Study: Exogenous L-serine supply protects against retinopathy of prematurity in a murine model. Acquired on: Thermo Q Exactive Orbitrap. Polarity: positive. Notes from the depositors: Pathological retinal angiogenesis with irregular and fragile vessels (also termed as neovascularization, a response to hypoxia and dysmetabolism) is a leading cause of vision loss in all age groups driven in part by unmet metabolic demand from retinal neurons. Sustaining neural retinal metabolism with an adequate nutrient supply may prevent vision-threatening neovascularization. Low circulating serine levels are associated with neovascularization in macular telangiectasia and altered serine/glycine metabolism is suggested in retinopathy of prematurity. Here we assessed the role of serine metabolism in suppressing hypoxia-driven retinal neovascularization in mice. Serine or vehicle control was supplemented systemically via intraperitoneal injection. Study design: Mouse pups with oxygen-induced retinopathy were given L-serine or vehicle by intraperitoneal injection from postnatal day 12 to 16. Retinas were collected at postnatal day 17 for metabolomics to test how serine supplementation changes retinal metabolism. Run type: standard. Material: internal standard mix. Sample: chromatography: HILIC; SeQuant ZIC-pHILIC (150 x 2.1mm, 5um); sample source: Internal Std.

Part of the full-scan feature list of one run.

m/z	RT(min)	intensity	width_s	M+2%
120.095	16.44	8.6e3	23	-
286.041	16.44	8.1e3	131	-
288.275	16.44	7.8e3	149	-
118.032	16.44	6.7e3	52	-
138.105	16.47	5.8e4	22	-
352.908	16.47	6.7e3	37	-
75.056	16.49	6.6e3	55	-
112.087	16.51	2.3e4	34	-
259.122	16.51	6.4e3	30	-
107.086	16.51	6.2e3	88	-
213.126	16.56	9.8e3	92	-
105.954	16.58	4.4e4	31	-
210.096	16.58	1.1e4	46	-
252.125	16.58	9.1e3	346	-
244.190	16.58	8.0e3	129	-
222.024	16.58	7.5e3	69	-
150.026	16.58	6.2e3	37	-
144.950	16.63	2.9e4	13	-
307.945	16.63	1.6e4	29	-
204.086	16.63	7.2e3	23	-
73.065	16.63	6.0e3	31	-
502.786	16.65	3.5e4	18	-
195.087	16.65	8.5e3	31	-
213.159	16.65	8.4e3	325	-
258.929	16.65	8.3e3	24	-
224.987	16.65	7.6e3	62	-
759.711	16.65	7.0e3	11	-
98.060	16.65	6.9e3	120	-
139.988	16.65	6.7e3	46	-
84.670	16.65	6.7e3	136	-
280.859	16.65	6.5e3	19	-
299.257	16.65	6.2e3	22	-
524.768	16.67	4.3e4	22	-
754.755	16.67	2.0e4	9	-
776.737	16.67	1.5e4	11	-
535.776	16.67	1.4e4	18	-
262.050	16.67	1.3e4	20	-
540.743	16.67	1.2e4	18	-
359.945	16.67	1.0e4	24	-
781.691	16.67	9.7e3	13	-
